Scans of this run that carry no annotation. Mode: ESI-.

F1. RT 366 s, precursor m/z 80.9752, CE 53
{"mz": [53.843], "intensity": [1000]}

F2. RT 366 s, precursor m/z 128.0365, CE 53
{"mz": [128.037, 123.460, 114.137, 105.185, 91.990, 90.694, 70.858], "intensity": [1000, 521, 571, 529, 712, 483, 463]}

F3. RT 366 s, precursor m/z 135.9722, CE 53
{"mz": [135.973, 113.981, 94.194, 91.991, 66.738, 63.253], "intensity": [1000, 338, 337, 369, 334, 291]}

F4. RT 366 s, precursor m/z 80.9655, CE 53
{"mz": [80.966, 77.291, 76.046, 62.707, 62.144, 60.792], "intensity": [1000, 183, 195, 133, 156, 148]}

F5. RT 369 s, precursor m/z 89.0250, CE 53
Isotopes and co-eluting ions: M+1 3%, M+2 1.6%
{"mz": [89.025, 87.009, 78.092, 71.014, 56.932], "intensity": [1000, 16, 13, 20, 14]}

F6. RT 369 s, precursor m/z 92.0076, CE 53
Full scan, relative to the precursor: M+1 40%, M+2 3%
{"mz": [84.979, 66.657, 51.820], "intensity": [1000, 965, 927]}

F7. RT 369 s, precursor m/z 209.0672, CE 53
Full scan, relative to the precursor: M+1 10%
{"mz": [191.996, 91.989, 63.955, 56.950, 55.006], "intensity": [809, 1000, 758, 765, 712]}

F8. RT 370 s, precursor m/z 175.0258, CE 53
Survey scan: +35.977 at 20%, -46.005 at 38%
{"mz": [120.296, 118.477, 100.700, 91.990, 87.009, 62.376, 59.014], "intensity": [465, 529, 425, 670, 1000, 413, 576]}

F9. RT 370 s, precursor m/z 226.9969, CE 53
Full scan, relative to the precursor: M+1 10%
{"mz": [169.135, 112.989, 91.989, 59.076], "intensity": [645, 942, 1000, 581]}

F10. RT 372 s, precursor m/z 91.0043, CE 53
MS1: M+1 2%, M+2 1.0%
{"mz": [87.217, 80.460, 79.499, 64.656, 56.949, 56.767, 50.707], "intensity": [956, 967, 1000, 890, 877, 813, 911]}

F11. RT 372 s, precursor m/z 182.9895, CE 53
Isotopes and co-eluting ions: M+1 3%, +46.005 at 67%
{"mz": [112.987, 68.996], "intensity": [258, 1000]}

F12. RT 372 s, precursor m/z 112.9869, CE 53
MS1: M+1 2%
{"mz": [112.987, 68.996], "intensity": [44, 1000]}

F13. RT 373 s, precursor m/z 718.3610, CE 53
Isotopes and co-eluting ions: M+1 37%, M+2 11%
{"mz": [514.285, 106.982, 91.994, 80.966, 79.958], "intensity": [621, 96, 68, 119, 1000]}

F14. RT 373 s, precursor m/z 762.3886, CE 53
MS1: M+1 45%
{"mz": [514.285, 106.982, 91.992, 80.966, 79.958], "intensity": [736, 96, 73, 134, 1000]}

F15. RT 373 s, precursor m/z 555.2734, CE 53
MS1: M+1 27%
{"mz": [555.273, 315.171, 78.959, 52.045], "intensity": [461, 100, 1000, 71]}

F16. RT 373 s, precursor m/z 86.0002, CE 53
{"mz": [86.000, 72.565, 57.035, 50.555], "intensity": [1000, 102, 83, 89]}

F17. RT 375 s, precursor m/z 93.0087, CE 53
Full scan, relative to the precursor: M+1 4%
{"mz": [93.010, 65.015, 64.007], "intensity": [1000, 919, 339]}

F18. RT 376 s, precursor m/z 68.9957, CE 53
{"mz": [62.976], "intensity": [1000]}

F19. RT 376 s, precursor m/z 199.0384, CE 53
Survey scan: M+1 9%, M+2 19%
{"mz": [166.759, 139.048, 126.367, 91.990, 87.653, 79.891, 68.311, 62.798, 55.522, 50.527], "intensity": [819, 826, 1000, 769, 740, 874, 677, 937, 668, 630]}

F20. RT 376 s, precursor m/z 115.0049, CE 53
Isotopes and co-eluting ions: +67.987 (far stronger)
{"mz": [91.991, 66.942, 56.036, 50.000], "intensity": [1000, 433, 457, 389]}

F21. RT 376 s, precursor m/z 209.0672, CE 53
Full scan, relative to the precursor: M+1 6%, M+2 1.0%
{"mz": [91.991, 72.014, 60.084, 52.038], "intensity": [1000, 124, 135, 110]}

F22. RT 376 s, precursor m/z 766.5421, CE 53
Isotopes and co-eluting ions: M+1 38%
{"mz": [766.547, 754.129, 522.808, 301.131, 91.991, 85.917, 78.959, 53.949], "intensity": [272, 112, 117, 112, 752, 86, 1000, 87]}

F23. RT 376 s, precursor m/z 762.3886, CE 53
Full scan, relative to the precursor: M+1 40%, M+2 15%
{"mz": [696.621, 515.288, 514.287, 360.088, 286.342, 144.950, 124.009, 106.982, 91.992, 80.966, 79.958], "intensity": [50, 442, 181, 51, 58, 51, 65, 111, 325, 146, 1000]}

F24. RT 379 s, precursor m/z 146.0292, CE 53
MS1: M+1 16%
{"mz": [140.498, 135.399, 112.150, 102.062, 98.268, 96.791, 86.711, 81.950], "intensity": [874, 1000, 800, 821, 779, 787, 934, 803]}

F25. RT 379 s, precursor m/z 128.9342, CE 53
{"mz": [99.293, 96.401, 91.993, 88.476, 85.128, 84.944, 72.963, 57.348, 52.624], "intensity": [229, 258, 293, 219, 262, 1000, 226, 233, 189]}

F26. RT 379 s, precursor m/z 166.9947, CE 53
{"mz": [91.990, 78.055, 68.996, 58.942], "intensity": [1000, 135, 671, 121]}

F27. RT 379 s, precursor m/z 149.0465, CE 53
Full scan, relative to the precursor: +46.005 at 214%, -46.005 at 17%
{"mz": [134.893, 96.917, 91.993, 59.014, 50.024], "intensity": [649, 713, 1000, 771, 537]}

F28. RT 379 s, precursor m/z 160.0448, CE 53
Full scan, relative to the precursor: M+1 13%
{"mz": [95.008, 91.995, 91.989, 87.754, 84.138, 58.204], "intensity": [170, 371, 1000, 177, 178, 155]}

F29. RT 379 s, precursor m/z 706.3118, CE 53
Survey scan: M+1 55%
{"mz": [514.285, 435.128, 224.053, 114.974, 109.088, 91.993, 80.966, 79.958, 55.966, 54.040, 50.041], "intensity": [759, 77, 75, 64, 64, 63, 130, 1000, 50, 59, 50]}

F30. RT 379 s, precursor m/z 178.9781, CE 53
{"mz": [91.461, 87.754, 84.992, 79.560, 78.370, 63.755, 51.274], "intensity": [286, 291, 1000, 292, 272, 217, 202]}

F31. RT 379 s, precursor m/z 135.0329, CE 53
{"mz": [135.032, 92.026, 89.025, 65.015], "intensity": [565, 846, 1000, 366]}

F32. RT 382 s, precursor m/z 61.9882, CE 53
{"mz": [61.988], "intensity": [1000]}

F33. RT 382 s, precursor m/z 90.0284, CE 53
{"mz": [90.029, 69.346, 59.266, 55.822, 50.723], "intensity": [1000, 464, 344, 329, 390]}

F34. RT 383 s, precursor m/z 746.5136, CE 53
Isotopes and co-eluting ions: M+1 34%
{"mz": [746.515, 324.651, 91.992, 82.086, 78.959], "intensity": [302, 191, 279, 138, 1000]}

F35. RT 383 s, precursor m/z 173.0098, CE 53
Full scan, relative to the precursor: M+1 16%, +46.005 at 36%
{"mz": [103.919, 84.617, 59.702, 51.521], "intensity": [930, 1000, 883, 993]}

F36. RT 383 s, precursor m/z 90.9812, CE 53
{"mz": [59.403], "intensity": [1000]}

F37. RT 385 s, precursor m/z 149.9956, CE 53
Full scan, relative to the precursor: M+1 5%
{"mz": [149.996, 106.006, 91.994, 91.988], "intensity": [1000, 603, 656, 882]}

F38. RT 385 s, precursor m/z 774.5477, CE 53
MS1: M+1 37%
{"mz": [774.546, 375.866, 269.259, 267.242, 109.939, 91.992, 78.959], "intensity": [356, 57, 55, 65, 59, 277, 1000]}

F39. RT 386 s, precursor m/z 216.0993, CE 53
{"mz": [131.084, 120.317, 106.542, 91.989, 80.581, 79.753, 53.597, 51.433], "intensity": [671, 291, 269, 1000, 311, 217, 217, 219]}

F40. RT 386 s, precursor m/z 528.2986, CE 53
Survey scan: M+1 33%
{"mz": [528.302, 399.410, 343.697, 300.778, 290.816, 282.200, 236.219, 166.012, 124.009, 106.982, 91.994, 91.988, 80.966, 79.958], "intensity": [787, 58, 53, 56, 54, 48, 56, 50, 62, 65, 187, 153, 128, 1000]}

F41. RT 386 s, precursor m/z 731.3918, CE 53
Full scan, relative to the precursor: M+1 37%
{"mz": [514.284, 420.356, 312.146, 106.982, 91.993, 80.966, 79.958], "intensity": [637, 70, 52, 76, 204, 125, 1000]}

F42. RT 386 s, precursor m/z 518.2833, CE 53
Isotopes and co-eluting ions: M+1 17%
{"mz": [518.287, 337.244, 108.978, 91.990, 83.958, 83.953, 82.961, 81.962, 81.954, 80.905, 79.958], "intensity": [1000, 58, 69, 236, 99, 72, 92, 132, 814, 46, 169]}

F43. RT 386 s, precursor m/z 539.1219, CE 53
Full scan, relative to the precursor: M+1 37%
{"mz": [539.120, 500.914, 297.114, 253.123, 143.051, 138.915, 119.051, 107.052, 96.961, 91.992], "intensity": [421, 242, 827, 362, 250, 216, 372, 855, 232, 1000]}

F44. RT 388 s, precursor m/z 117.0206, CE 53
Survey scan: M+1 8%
{"mz": [117.021, 91.993, 75.869, 73.030], "intensity": [203, 108, 77, 1000]}

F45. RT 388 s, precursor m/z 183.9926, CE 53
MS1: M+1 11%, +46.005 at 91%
{"mz": [113.990, 112.987, 98.032, 82.973, 70.895, 69.999, 68.996, 66.964], "intensity": [86, 82, 51, 50, 44, 451, 1000, 43]}

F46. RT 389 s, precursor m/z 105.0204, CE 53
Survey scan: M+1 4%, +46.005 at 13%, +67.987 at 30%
{"mz": [105.021, 80.937, 75.009, 72.994, 59.014], "intensity": [1000, 95, 282, 296, 231]}

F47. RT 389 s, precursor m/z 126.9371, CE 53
{"mz": [82.947, 76.004, 61.413], "intensity": [1000, 171, 171]}

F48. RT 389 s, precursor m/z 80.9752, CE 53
{"mz": [70.241, 51.267], "intensity": [1000, 830]}

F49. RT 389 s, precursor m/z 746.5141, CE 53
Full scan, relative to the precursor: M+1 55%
{"mz": [509.113, 500.228, 290.069, 231.063, 91.994, 91.988, 78.959, 77.892, 54.973], "intensity": [125, 121, 130, 131, 396, 417, 1000, 93, 92]}

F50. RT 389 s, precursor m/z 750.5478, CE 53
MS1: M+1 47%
{"mz": [750.547, 300.755, 104.927, 78.959, 60.039], "intensity": [285, 81, 88, 1000, 62]}

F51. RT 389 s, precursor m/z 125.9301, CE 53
{"mz": [125.930, 122.445, 104.885, 89.417, 85.551, 77.407, 76.039, 67.394, 66.477], "intensity": [1000, 594, 561, 629, 563, 530, 561, 589, 643]}

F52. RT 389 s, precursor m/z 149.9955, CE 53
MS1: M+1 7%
{"mz": [146.098, 97.901, 91.992, 68.081], "intensity": [208, 193, 1000, 203]}

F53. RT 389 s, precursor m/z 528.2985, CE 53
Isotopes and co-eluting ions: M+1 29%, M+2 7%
{"mz": [319.937, 106.982, 91.992, 80.966, 79.958], "intensity": [77, 88, 316, 117, 1000]}

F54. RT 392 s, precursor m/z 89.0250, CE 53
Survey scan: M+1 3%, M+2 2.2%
{"mz": [89.025, 87.009, 71.014, 70.769, 52.543, 51.725], "intensity": [1000, 25, 22, 13, 12, 14]}

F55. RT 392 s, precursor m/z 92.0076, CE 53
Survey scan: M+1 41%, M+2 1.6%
{"mz": [59.857, 51.522], "intensity": [1000, 957]}

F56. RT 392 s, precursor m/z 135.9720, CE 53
{"mz": [135.972, 110.298, 91.993, 77.246, 60.945, 52.691], "intensity": [1000, 316, 518, 372, 262, 323]}

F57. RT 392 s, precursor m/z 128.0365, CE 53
{"mz": [128.037, 91.994, 91.989, 87.123, 78.897], "intensity": [1000, 638, 601, 424, 406]}

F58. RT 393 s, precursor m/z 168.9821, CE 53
{"mz": [128.775, 111.230, 91.994, 80.966, 74.216], "intensity": [138, 146, 215, 1000, 124]}

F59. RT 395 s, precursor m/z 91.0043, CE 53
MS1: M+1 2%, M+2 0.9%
{"mz": [61.511, 56.765], "intensity": [805, 1000]}

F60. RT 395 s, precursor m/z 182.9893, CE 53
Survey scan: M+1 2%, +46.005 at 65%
{"mz": [112.987, 68.996], "intensity": [245, 1000]}

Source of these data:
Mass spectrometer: Thermo Q Exactive Orbitrap
Run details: run type: pooled QC; material: Duodenum; chromatography: HILIC; Merck SeQuant ZIC-HILIC (150 x 2.1 mm, 5 µm); sample source: Quality Control; treatment group: Quality Control
Data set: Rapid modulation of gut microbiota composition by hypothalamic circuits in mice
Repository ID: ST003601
